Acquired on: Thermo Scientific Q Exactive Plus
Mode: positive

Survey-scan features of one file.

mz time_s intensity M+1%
697.4033 719 7.1e5 -
409.2944 720 4.4e6 -
391.2841 720 3.3e6 23
355.2627 720 2.3e6 -
99.0134 720 1.2e6 -
110.5215 721 1.4e6 -
260.2581 721 9.5e5 -
99.0116 721 6.8e5 -
313.2372 721 5.7e5 -
231.2460 722 1.3e6 -
764.5339 722 5.5e5 -
371.2576 722 5.4e5 -
338.2170 723 1.8e6 -
426.3057 723 2.1e6 17
450.3787 724 9.4e5 -
409.2793 724 9.1e5 -
288.2533 725 4.0e6 -
135.0803 725 1.8e6 -
479.3371 725 6.3e5 50
403.3205 726 3.7e6 31
456.3680 726 2.6e6 -
385.3099 726 2.3e6 -
523.3634 726 6.7e5 -
501.3503 726 5.6e5 44
498.3630 726 1.2e6 26
273.1846 726 1.0e6 -
358.2949 726 7.2e5 -
302.2146 727 1.1e6 -
494.4045 727 5.2e5 -
485.2673 728 1.9e6 23
297.1845 729 8.1e5 -
99.0136 730 1.6e6 -
300.2896 730 1.0e6 -
332.3158 731 3.3e6 -
375.2894 731 2.6e6 -
110.5216 731 2.0e6 -
111.5218 731 5.3e5 -
1069.5563 732 3.4e6 61
640.3971 733 4.8e6 98
92.8444 733 3.4e6 -
